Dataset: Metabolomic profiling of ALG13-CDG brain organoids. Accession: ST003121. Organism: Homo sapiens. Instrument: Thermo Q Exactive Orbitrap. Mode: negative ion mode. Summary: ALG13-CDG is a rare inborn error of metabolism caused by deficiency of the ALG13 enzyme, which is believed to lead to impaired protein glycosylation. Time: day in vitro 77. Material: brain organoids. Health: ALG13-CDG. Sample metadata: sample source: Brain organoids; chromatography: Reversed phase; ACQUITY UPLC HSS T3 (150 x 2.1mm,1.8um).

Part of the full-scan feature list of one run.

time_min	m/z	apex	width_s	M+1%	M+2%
0.77	115.921	3.2e6	2	-	-
0.78	156.013	1.6e7	4	-	-
0.78	73.030	3.7e6	8	-	-
0.78	158.008	6.9e5	8	-	-
0.79	87.045	1.1e7	3	4	-
0.79	116.921	4.5e6	2	8	-
0.79	113.926	2.1e6	2	-	-
0.79	216.854	2.0e6	5	-	-
0.79	131.945	1.9e6	2	-	-
0.79	101.061	1.9e6	17	-	-
0.79	307.904	1.8e6	2	-	-
0.79	200.859	1.3e6	2	-	-
0.79	230.870	1.1e6	3	-	-
0.79	234.868	7.4e5	4	-	-
0.82	174.934	1.4e6	8	-	-
0.83	155.002	1.2e6	9	-	-
0.86	158.939	1.2e7	4	-	-
0.87	87.045	1.0e7	7	-	-
0.87	140.012	6.0e5	9	-	-
0.89	72.009	7.7e5	19	-	-
0.91	363.969	1.3e6	3	-	-
0.91	334.977	9.3e5	4	-	-
0.91	321.959	8.2e5	3	-	-
0.92	187.010	9.2e6	3	5	13
0.92	377.985	5.8e6	3	-	-
0.92	335.974	3.9e6	3	7	13
0.92	376.987	3.9e6	4	-	-
0.92	236.992	1.7e6	3	13	16
0.92	202.988	1.5e6	3	-	-
0.92	378.983	1.3e6	3	-	-
0.92	258.940	1.3e6	4	17	16
0.92	188.011	1.2e6	3	16	-
0.92	393.963	1.1e6	4	-	-
0.92	379.983	9.9e5	3	13	-
0.92	159.015	9.8e5	4	13	12
0.92	184.010	9.1e5	3	15	14
0.92	519.998	8.2e5	2	-	-
0.92	362.971	7.1e5	3	-	-
0.92	519.000	6.6e5	3	-	-
0.92	392.965	6.2e5	3	-	-
0.92	172.994	5.9e5	3	-	-
0.93	217.003	1.7e7	4	6	1
0.93	343.036	1.5e7	3	23	27
0.93	329.021	3.4e6	3	22	28
0.93	359.014	3.1e6	3	11	14
0.93	301.026	2.8e6	3	23	25
0.93	485.049	1.5e6	2	39	33
0.93	174.002	1.4e6	3	10	11
0.93	188.005	7.0e5	4	-	-
0.93	501.027	6.4e5	2	-	-
0.93	287.011	6.0e5	2	21	-
0.93	379.003	5.9e5	2	-	-
0.94	425.040	2.3e6	2	24	30
0.94	441.018	8.0e5	2	-	-
0.94	458.991	6.3e5	2	-	-
0.95	317.976	6.5e6	2	8	-
0.95	299.006	3.3e6	3	7	-
0.95	269.013	3.0e6	2	-	-
0.95	284.029	3.0e6	3	27	13
0.95	507.044	2.7e6	2	35	-
0.95	316.978	2.3e6	3	-	-
0.95	433.019	2.0e6	2	13	-
0.95	351.015	1.9e6	3	-	-
0.95	589.047	1.5e6	2	39	24
0.95	398.982	1.2e6	3	-	-
0.95	541.992	1.1e6	2	-	-
0.95	318.974	8.9e5	3	-	-
0.95	671.050	8.6e5	2	-	-
0.95	515.023	6.9e5	2	-	-
0.95	467.968	6.8e5	2	-	-
0.95	523.020	6.1e5	2	29	-
0.96	365.031	1.8e7	3	12	13
0.96	447.035	1.3e7	5	17	13
0.96	481.983	4.7e6	3	-	-
0.96	529.039	4.0e6	4	19	-
0.96	399.980	3.7e6	2	8	-
0.96	611.042	1.9e6	5	27	-
0.96	480.986	8.8e5	3	-	-
0.96	605.022	7.2e5	2	-	-
0.97	127.001	8.6e6	22	3	-
0.97	209.004	2.1e6	23	-	-
0.97	627.016	1.3e6	5	24	16
0.97	693.044	1.2e6	3	28	12
0.97	415.954	7.3e5	5	-	-
0.98	212.075	1.2e7	14	-	-
0.98	299.002	1.6e6	7	12	22
0.98	709.018	9.0e5	6	30	21
0.99	463.009	4.5e6	7	19	23
0.99	291.007	3.4e6	22	-	-
0.99	545.013	1.7e6	6	21	16
0.99	497.957	1.1e6	6	-	-
0.99	791.020	6.0e5	6	32	-
1.00	381.005	3.0e6	7	15	23
1.00	961.042	8.0e5	13	-	-
1.01	478.983	1.1e6	7	25	-
1.01	642.990	6.5e5	8	22	37
1.01	560.988	6.3e5	8	25	-
1.04	387.014	5.8e5	3	-	-
1.05	912.988	5.7e5	10	-	-
1.06	141.020	1.8e6	6	-	-
1.06	552.991	1.4e6	13	-	-
1.06	537.017	1.2e6	18	-	-
1.06	854.014	1.1e6	8	30	-
1.06	716.996	7.7e5	13	-	-
1.06	568.966	6.7e5	9	-	-
1.06	1026.003	6.3e5	9	45	-
1.06	895.517	6.2e5	7	-	-
1.06	486.962	5.7e5	16	-	-
1.07	746.985	7.8e6	9	20	15
1.07	828.987	5.7e6	10	26	14
1.07	895.015	3.9e6	11	-	-
1.07	373.010	2.7e6	21	10	-
1.07	762.959	2.5e6	8	20	23
1.07	844.961	2.0e6	9	-	-
1.07	455.014	1.7e6	20	13	-
1.07	821.000	1.6e6	8	33	-
1.07	903.001	1.3e6	8	52	-
1.07	306.981	1.2e6	21	-	-
1.07	434.948	1.0e6	9	-	-
1.07	787.986	8.3e5	7	48	-
1.07	778.933	6.0e5	6	-	-
1.07	887.028	5.8e5	9	-	-
1.07	836.974	5.6e5	7	55	-
1.07	993.992	5.6e5	9	47	-
1.08	500.977	1.2e7	9	14	15
1.08	680.957	3.3e6	7	18	25
1.08	516.952	1.9e6	8	-	-
1.08	127.997	1.8e6	14	-	-
1.08	388.984	1.7e6	20	-	-
1.08	470.988	1.7e6	18	14	-
1.08	926.962	1.5e6	10	33	25
1.08	779.999	1.1e6	6	55	-
1.08	634.994	1.1e6	11	-	-
1.08	169.048	9.7e5	20	-	-
1.08	1008.963	8.8e5	10	38	-
1.08	723.025	8.7e5	7	-	-
1.08	697.998	8.3e5	7	33	-
1.08	821.502	7.6e5	8	69	-
1.08	959.976	6.8e5	7	43	-
1.08	1033.989	6.7e5	6	54	-
1.08	846.027	6.4e5	9	34	-
1.08	696.931	6.3e5	6	-	-
1.08	829.489	5.9e5	6	34	-
1.09	582.981	1.4e7	9	16	15
1.09	731.012	1.3e7	9	21	8
1.09	664.983	1.2e7	8	18	14
1.09	418.974	1.0e7	10	11	15
1.09	238.994	8.8e6	15	7	9
1.09	336.970	5.0e6	11	10	14
1.09	598.955	2.9e6	7	15	22
1.09	936.015	1.2e6	8	-	-
1.09	985.003	7.0e5	7	63	-
1.09	813.515	6.8e5	8	29	-
1.09	407.081	6.7e5	9	-	-
1.09	650.968	6.2e5	10	-	-
1.09	653.091	5.9e5	9	28	-
1.09	701.023	5.8e5	17	-	-
1.09	731.513	5.8e5	7	-	-
1.09	877.975	5.6e5	7	49	-
1.10	633.036	1.5e7	10	17	5
1.10	715.038	9.2e6	11	20	5
1.10	813.013	7.5e6	11	25	9
1.10	227.101	5.0e6	6	7	-
1.10	145.098	4.9e6	12	7	-
1.10	910.988	3.4e6	10	31	-
1.10	992.989	1.6e6	10	-	-
1.10	391.107	1.6e6	8	13	-
1.10	862.001	1.5e6	6	35	-
1.10	944.002	1.3e6	7	36	-
1.10	690.011	1.2e6	6	23	-
1.10	738.999	1.1e6	7	28	-
1.10	772.013	1.1e6	7	26	-
1.10	896.018	1.1e6	11	-	-
1.10	951.989	9.4e5	7	60	-
1.10	72.115	8.6e5	7	-	-
1.10	869.988	8.4e5	7	57	-
1.10	619.020	7.8e5	17	-	-
1.10	903.503	7.6e5	6	34	-
1.10	571.089	7.6e5	7	-	-
1.10	337.110	7.4e5	10	-	-
1.10	764.026	6.8e5	9	-	-
1.10	918.975	6.5e5	9	63	-
1.10	155.033	6.4e5	15	-	-
1.10	682.024	6.3e5	7	43	-
1.10	944.504	5.9e5	8	78	-
1.11	173.104	3.5e6	7	6	-
1.11	797.040	3.4e6	12	24	7
1.11	255.107	1.8e6	7	9	-
1.11	977.016	1.7e6	12	-	-
1.11	309.104	1.4e6	11	11	-
1.11	473.111	1.3e6	9	15	-
1.11	805.027	1.1e6	9	26	-
1.11	489.085	7.8e5	8	-	-
1.11	555.115	7.7e5	6	-	-
1.11	131.083	7.2e5	9	-	-
1.11	222.135	6.6e5	7	-	-
1.11	637.117	6.2e5	10	-	-
1.12	263.097	8.2e6	5	12	5
1.12	879.041	1.5e6	13	-	-
1.12	147.068	7.0e5	5	-	-
1.13	236.065	2.8e6	6	10	-
1.13	233.087	5.8e5	4	-	-
1.14	305.014	6.8e5	15	-	-
1.15	318.068	6.5e5	7	-	-
1.17	119.035	4.2e6	36	-	-
1.23	212.075	1.1e7	2	-	-
1.28	116.929	5.7e6	9	-	-
1.28	497.957	1.5e6	10	-	-
1.28	480.986	8.9e5	9	-	-
1.31	116.929	6.3e6	2	-	-
1.31	154.062	4.8e6	10	7	-
1.31	481.983	2.8e6	9	11	-
1.31	399.980	2.5e6	8	10	-
1.31	398.982	1.1e6	8	-	-
1.31	415.954	1.1e6	8	10	10
1.31	141.021	7.2e5	3	-	-
1.31	142.975	6.3e5	27	-	-
1.32	317.976	4.9e6	7	8	-
1.33	316.978	2.3e6	6	9	40
1.33	333.950	8.0e5	6	-	-
1.34	102.056	3.2e6	2	-	-
1.34	173.104	6.3e5	4	-	-
1.35	235.974	1.3e7	11	1	2
1.35	234.976	9.1e6	10	7	39
1.35	158.939	2.2e6	6	-	-
1.35	249.978	2.1e6	13	7	-
1.35	232.975	1.8e6	11	7	-
1.35	207.968	7.8e5	12	-	-
1.35	291.988	7.5e5	13	9	-
1.36	212.075	1.3e7	18	-	-
1.36	116.929	7.7e6	3	-	-
1.36	348.064	8.1e5	5	14	-
1.36	96.970	7.8e5	17	-	-
1.37	115.921	3.4e6	5	-	-
1.37	155.002	1.1e6	12	-	-
1.37	361.018	1.0e6	5	11	-
1.37	360.020	6.5e5	5	-	-
1.38	170.044	1.7e6	6	-	-
1.39	266.062	2.5e6	5	9	-
1.39	278.018	2.4e6	5	5	37
1.39	282.036	7.2e5	5	-	-
1.39	391.107	7.0e5	4	13	-
1.40	227.101	9.9e6	4	9	1
1.40	279.016	5.6e6	5	8	1
1.40	322.057	3.8e6	4	10	-
1.40	200.033	3.4e6	4	6	6
1.40	103.060	3.1e6	4	7	-
1.40	201.981	2.2e6	4	-	-
1.40	309.104	1.9e6	4	11	-
1.40	321.060	1.9e6	4	8	37
1.40	365.100	1.4e6	3	14	-
1.40	243.075	1.2e6	4	9	-
1.40	158.119	1.1e6	9	9	-
1.40	404.061	9.7e5	4	13	-
1.40	84.046	7.9e5	4	-	-
1.40	100.934	6.7e5	11	-	-
1.40	403.063	6.7e5	4	-	-
1.40	103.040	6.3e5	55	-	-
1.40	447.103	6.2e5	4	-	-
1.40	276.017	6.0e5	4	-	-
1.42	145.062	2.8e6	2	-	-
1.42	130.944	1.5e6	9	-	-
1.42	122.025	1.4e6	50	8	-
1.43	179.056	8.3e6	2	-	-
1.43	282.119	6.3e6	2	11	-
1.43	74.025	2.4e6	2	-	-
1.43	104.035	2.1e6	2	-	-
1.43	199.070	1.5e6	3	-	-
1.43	94.030	1.2e6	51	-	-
1.43	294.027	7.5e5	2	-	-
1.44	156.028	4.5e6	4	4	-
1.44	220.119	2.2e6	4	10	-
1.44	134.047	8.6e5	5	-	-
1.44	172.002	6.0e5	4	-	-
1.45	171.039	1.8e6	3	-	-
1.45	201.049	1.6e6	4	-	-
1.45	250.984	1.4e6	3	-	-
1.45	186.039	1.4e6	4	-	-
1.45	265.995	9.5e5	4	-	-
1.45	235.130	8.3e5	3	-	-
1.45	146.082	7.6e5	4	-	-
1.45	260.125	6.4e5	6	-	-
1.45	249.987	6.0e5	4	-	-
1.45	75.009	5.7e5	47	-	-
1.46	88.041	1.0e7	2	-	-
1.46	227.065	3.3e6	5	-	-
1.46	242.076	2.9e6	4	7	-
1.46	185.054	7.3e5	4	-	-
1.46	258.050	5.9e5	3	-	-
1.47	127.051	9.9e6	2	-	-
1.47	118.051	6.8e6	2	-	-
1.47	272.086	4.2e6	4	8	-
1.47	306.167	1.2e6	4	15	-
1.47	231.060	9.2e5	3	-	-
1.47	71.014	8.1e5	3	-	-
1.47	243.039	7.9e5	6	-	-
1.47	288.060	7.7e5	4	-	-
1.47	271.067	6.0e5	5	-	-
1.48	128.035	9.3e6	3	-	-
1.48	331.127	3.5e6	5	14	-
1.48	221.060	3.4e6	5	-	-
1.48	207.045	2.3e6	5	7	-
1.48	250.104	9.0e5	3	-	-
1.49	74.025	1.4e7	5	2	-
1.49	131.046	7.2e6	5	4	-
1.49	361.137	4.9e6	3	10	-
1.49	239.017	4.1e6	4	7	9
1.49	161.046	3.6e6	3	-	-
1.49	311.109	2.8e6	5	13	-
1.49	334.125	1.2e6	5	18	-
1.49	266.088	7.5e5	5	-	-
1.49	113.036	6.3e5	5	-	-
1.49	388.149	6.1e5	3	-	-
1.50	124.007	1.6e7	2	-	-
1.50	316.116	1.5e7	5	11	1
1.50	291.131	8.4e6	3	12	-
1.50	286.114	4.4e6	5	10	-
1.50	471.152	4.1e6	3	15	-
1.50	242.080	4.0e6	5	8	-
1.50	345.142	1.9e6	4	13	-
1.50	382.099	1.9e6	4	-	-
1.50	360.117	1.2e6	3	-	-
1.50	570.217	1.0e6	4	26	-
1.50	659.268	1.0e6	3	-	-
1.50	839.328	8.7e5	3	-	-
1.50	114.020	7.3e5	6	-	-
1.50	429.105	5.7e5	3	-	-
1.51	128.036	1.4e7	3	6	-
1.51	313.113	1.2e7	5	12	-
1.51	394.112	1.1e7	4	12	2
1.51	108.013	6.3e6	2	-	-
1.51	156.013	3.0e6	15	-	-
1.51	494.118	2.6e6	4	14	11
1.51	329.086	2.2e6	5	11	8
1.51	381.110	1.9e6	3	-	-
1.51	582.229	1.7e6	3	20	-
1.51	125.036	1.3e6	5	-	-
1.51	101.072	1.2e6	3	-	-
1.51	109.041	8.8e5	3	-	-
1.52	327.140	1.4e7	4	13	1
1.52	365.115	4.4e6	3	11	-
1.52	332.169	3.8e6	4	13	-
1.52	385.146	1.7e6	4	-	-
1.52	493.120	1.4e6	4	-	-
1.52	496.180	1.4e6	6	23	-
1.52	326.122	1.4e6	5	-	-
1.52	415.157	9.5e5	3	-	-
1.52	292.058	9.4e5	3	-	-
1.52	396.127	8.7e5	3	-	-
1.52	193.065	8.6e5	3	-	-
1.52	216.099	6.5e5	5	-	-
1.53	89.025	1.7e7	3	4	-
1.53	304.070	5.2e6	3	9	-
1.53	276.063	3.0e6	3	9	-
1.53	375.153	2.6e6	5	12	-
1.53	487.178	2.5e6	5	23	-
1.53	126.003	1.6e6	4	-	-
1.53	217.030	1.3e6	5	-	-
1.53	186.100	1.2e6	4	-	-
1.53	95.952	8.9e5	5	-	-
1.53	125.011	7.3e5	4	-	-
1.53	110.008	7.2e5	3	-	-
1.53	355.135	7.1e5	3	-	-
1.53	306.086	6.6e5	3	-	-
1.53	292.037	6.3e5	3	-	-
1.53	275.148	6.0e5	3	-	-
1.54	119.035	1.4e7	6	5	2
1.54	359.119	1.4e7	3	12	3
1.54	113.025	1.3e7	4	5	-
1.54	101.024	6.7e6	5	5	-
1.54	143.035	5.7e6	5	9	9
1.54	215.033	3.9e6	5	-	-
1.54	290.091	3.8e6	3	9	-
1.54	225.062	3.2e6	5	8	-
1.54	286.102	2.4e6	6	14	-
1.54	131.035	2.3e6	5	-	-
1.54	270.119	2.2e6	4	-	-
1.54	305.158	2.1e6	3	-	-
1.54	246.121	7.7e5	5	-	-
1.54	419.140	7.1e5	3	-	-
1.54	460.167	7.0e5	4	-	-
1.54	467.107	7.0e5	3	-	-
1.54	358.135	6.5e5	3	-	-
1.54	114.934	6.0e5	17	-	-
1.54	174.088	5.9e5	3	-	-
1.54	131.083	5.9e5	3	-	-
1.54	161.046	9.9e6	4	9	-
1.54	71.014	4.1e6	4	-	-
1.54	149.046	2.3e6	4	-	-
1.54	241.093	1.9e6	4	-	-
1.54	79.957	1.5e6	3	-	-
1.54	87.009	1.5e6	6	-	-
1.54	282.119	1.3e6	4	-	-
1.54	277.033	1.2e6	3	-	-
1.54	85.030	1.2e6	5	-	-
1.54	95.014	9.8e5	4	-	-
1.54	307.114	8.6e5	3	-	-
1.54	256.104	7.6e5	7	-	-
1.54	200.054	6.9e5	3	-	-
1.54	259.091	6.0e5	3	-	-
